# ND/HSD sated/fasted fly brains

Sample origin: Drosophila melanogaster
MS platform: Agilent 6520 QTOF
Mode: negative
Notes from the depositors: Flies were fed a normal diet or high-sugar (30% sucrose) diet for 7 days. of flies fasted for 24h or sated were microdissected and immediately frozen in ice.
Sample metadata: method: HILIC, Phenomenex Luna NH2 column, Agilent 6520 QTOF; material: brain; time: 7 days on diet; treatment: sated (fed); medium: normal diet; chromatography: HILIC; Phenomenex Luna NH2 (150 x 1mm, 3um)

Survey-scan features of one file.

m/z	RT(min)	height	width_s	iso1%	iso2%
1031.977	0.16	6.8e2	31	-	-
233.924	0.17	1.2e3	32	-	-
254.907	0.17	7.7e2	8	-	-
186.972	0.24	8.0e2	6	-	-
234.921	0.26	1.3e3	18	-	-
249.026	0.27	1.0e3	15	-	-
270.881	0.29	1.5e3	35	-	-
397.861	0.31	7.9e2	7	-	-
141.016	0.32	8.8e2	77	-	-
261.055	0.32	6.8e2	16	-	-
983.995	0.36	1.1e3	66	-	-
388.815	0.36	6.6e2	19	-	-
150.937	0.39	7.1e2	21	-	-
723.982	0.39	6.7e2	12	-	-
233.043	0.41	1.3e3	20	-	-
247.045	0.41	1.1e3	7	-	-
227.201	0.41	7.7e2	17	-	-
121.029	0.49	7.9e2	34	-	-
435.087	0.51	1.4e3	11	-	-
234.924	0.51	1.0e3	5	-	-
285.047	0.51	1.0e3	39	-	-
417.073	0.51	8.1e2	14	-	-
338.896	0.52	1.0e3	67	-	-
227.198	0.52	7.6e2	13	-	-
435.083	0.54	1.3e3	9	-	-
120.039	0.54	8.1e2	31	-	-
176.927	0.54	7.9e2	15	-	-
150.934	0.54	7.0e2	14	-	-
398.862	0.57	6.7e2	25	-	-
177.040	0.61	1.1e3	46	-	-
397.865	0.62	9.9e2	50	-	-
214.912	0.66	8.1e2	27	-	-
456.830	0.66	7.1e2	55	-	-
312.908	0.72	8.9e2	72	-	-
121.031	0.74	8.5e2	31	-	-
254.905	0.74	6.7e2	27	-	-
247.046	0.77	1.1e3	8	-	-
234.921	0.82	1.2e3	18	-	-
233.924	0.82	1.2e3	10	-	-
356.996	0.82	6.7e2	7	-	-
194.940	0.84	1.5e3	21	-	-
335.902	0.86	1.3e3	57	-	-
247.050	0.86	1.2e3	11	-	-
285.099	0.87	1.8e3	35	-	-
233.925	0.87	1.2e3	35	-	-
880.026	0.89	1.5e3	14	-	-
134.976	0.91	7.3e2	7	-	-
270.883	0.92	1.3e3	17	-	-
171.140	0.94	1.1e3	29	-	-
234.923	0.97	1.1e3	43	-	-
233.922	1.01	9.3e2	10	-	-
199.170	1.01	7.4e2	29	-	-
192.903	1.02	1.2e3	50	-	-
395.868	1.02	7.5e2	10	-	-
173.957	1.11	1.7e3	23	-	-
212.916	1.14	7.0e2	24	-	-
270.881	1.16	1.3e3	37	-	-
193.054	1.22	1.2e3	50	-	-
233.045	1.22	1.1e3	87	-	-
285.046	1.22	9.7e2	12	-	-
352.856	1.22	8.5e2	38	-	-
285.099	1.24	1.8e3	58	-	-
435.082	1.29	1.1e3	15	-	-
274.882	1.31	7.6e2	20	-	-
115.077	1.34	8.3e2	14	-	-
234.925	1.37	9.1e2	17	-	-
292.892	1.41	1.7e3	17	-	-
186.974	1.41	7.3e2	22	-	-
210.925	1.46	2.0e3	16	-	-
983.992	1.47	1.2e3	15	-	-
249.028	1.51	1.1e3	7	-	-
233.924	1.52	1.0e3	5	-	-
171.140	1.54	1.1e3	4	-	-
486.450	1.54	1.0e3	19	40	-
609.558	1.57	1.4e3	9	57	-
567.514	1.57	1.4e3	4	-	-
653.591	1.57	1.2e3	8	-	-
637.584	1.57	1.1e3	9	66	-
880.022	1.59	1.6e3	75	-	-
199.168	1.59	1.3e3	9	-	-
270.878	1.59	1.1e3	7	22	-
490.410	1.59	8.4e2	18	-	-
121.030	1.59	8.3e2	26	-	-
431.136	1.61	1.2e3	9	-	-
958.973	1.61	7.2e2	36	-	-
256.234	1.61	7.0e2	12	-	-
1042.039	1.61	6.7e2	18	-	-
714.413	1.62	1.1e3	9	-	-
285.045	1.62	8.5e2	14	-	-
529.459	1.62	7.2e2	10	-	-
406.316	1.62	7.0e2	14	-	-
597.512	1.64	1.9e3	13	-	-
208.069	1.64	1.8e3	19	-	-
598.518	1.64	1.3e3	10	-	-
235.179	1.64	9.8e2	23	-	-
568.508	1.64	8.5e2	9	-	-
682.297	1.64	7.5e2	21	-	-
622.543	1.64	6.8e2	11	-	-
261.059	1.64	6.7e2	11	-	-
596.331	1.66	1.9e3	9	45	-
653.301	1.66	1.5e3	23	52	20
524.274	1.66	1.3e3	9	-	-
581.524	1.66	7.1e2	10	-	-
568.498	1.67	1.1e3	8	-	-
473.281	1.67	1.1e3	20	-	-
562.520	1.67	9.0e2	8	-	-
219.176	1.67	7.8e2	8	-	-
360.193	1.67	7.4e2	15	-	-
585.342	1.69	1.6e3	11	42	-
508.478	1.69	1.5e3	6	36	-
396.351	1.69	1.3e3	8	-	-
507.489	1.69	1.1e3	8	-	-
534.487	1.69	1.0e3	8	-	-
554.512	1.69	7.2e2	5	-	-
613.539	1.69	6.8e2	11	-	-
150.933	1.71	2.2e3	11	-	-
629.555	1.71	1.9e3	10	60	-
208.072	1.71	1.1e3	27	-	-
163.112	1.71	9.4e2	6	-	-
577.565	1.71	9.1e2	6	-	-
590.487	1.71	7.3e2	7	-	-
402.315	1.72	2.2e3	5	-	-
391.254	1.72	1.9e3	4	-	-
544.456	1.72	1.9e3	9	57	51
417.321	1.72	1.4e3	7	-	-
316.243	1.72	1.4e3	9	-	-
570.467	1.72	1.1e3	6	-	-
242.177	1.72	1.1e3	11	-	-
115.076	1.72	8.7e2	29	-	-
428.342	1.72	7.2e2	8	-	-
302.284	1.72	7.0e2	6	-	-
544.450	1.74	1.7e3	9	-	-
411.274	1.74	1.6e3	7	23	-
543.460	1.74	1.3e3	9	-	-
669.164	1.74	8.1e2	19	44	-
659.474	1.76	2.2e3	4	43	46
804.573	1.76	1.7e3	9	44	-
704.462	1.76	1.7e3	10	55	57
334.234	1.76	1.6e3	4	-	-
333.235	1.76	1.6e3	4	-	-
348.228	1.76	1.5e3	7	-	-
832.604	1.76	1.2e3	9	66	-
768.548	1.76	1.1e3	5	-	-
401.268	1.76	1.1e3	6	-	-
669.156	1.76	9.7e2	8	37	-
645.117	1.76	7.9e2	11	-	-
838.560	1.77	2.1e3	11	61	-
370.262	1.77	1.8e3	15	-	-
671.466	1.77	1.6e3	7	-	-
673.474	1.77	1.5e3	36	64	70
657.463	1.77	1.2e3	5	-	-
831.599	1.77	1.2e3	10	-	-
828.573	1.77	1.1e3	12	-	-
358.292	1.77	1.1e3	9	-	-
721.474	1.77	1.0e3	6	-	-
720.458	1.77	1.0e3	5	-	-
277.229	1.77	9.8e2	10	-	-
829.579	1.77	9.4e2	6	-	-
352.251	1.77	8.9e2	16	-	-
691.461	1.77	8.9e2	8	-	-
854.555	1.77	8.8e2	33	-	-
770.563	1.77	8.6e2	34	-	-
346.211	1.77	8.4e2	9	-	-
813.546	1.77	8.0e2	35	-	-
423.155	1.77	6.9e2	8	-	-
697.481	1.79	2.1e3	8	-	-
762.529	1.79	1.6e3	10	-	-
823.587	1.79	8.5e2	6	-	-
802.567	1.79	7.6e2	6	-	-
878.554	1.79	6.8e2	13	-	-
780.554	1.79	6.8e2	11	-	-
876.545	1.79	6.7e2	26	-	-
578.344	1.81	1.6e3	9	42	-
582.346	1.81	1.6e3	9	-	-
782.561	1.81	7.7e2	37	-	-
764.526	1.82	2.1e3	7	49	81
554.322	1.82	1.6e3	5	-	-
671.459	1.82	1.4e3	12	-	-
552.330	1.82	1.3e3	9	-	-
852.540	1.82	1.1e3	32	68	-
249.023	1.82	1.0e3	6	-	-
806.570	1.82	7.5e2	5	-	-
828.561	1.82	7.1e2	13	-	-
693.458	1.82	7.1e2	12	-	-
698.488	1.84	1.6e3	16	-	-
177.042	1.84	1.0e3	11	-	-
724.508	1.84	1.0e3	14	-	-
826.535	1.84	8.5e2	22	65	-
693.452	1.84	8.3e2	29	-	-
824.530	1.84	7.4e2	5	-	-
176.929	1.84	7.3e2	13	-	-
364.227	1.84	7.0e2	12	-	-
293.174	1.84	6.7e2	19	-	-
686.483	1.86	2.1e3	7	-	-
756.560	1.86	1.3e3	11	-	-
681.299	1.86	1.1e3	12	-	-
721.484	1.86	1.1e3	8	-	-
754.566	1.86	1.1e3	16	-	-
396.349	1.86	1.0e3	28	-	-
233.047	1.86	1.0e3	7	-	-
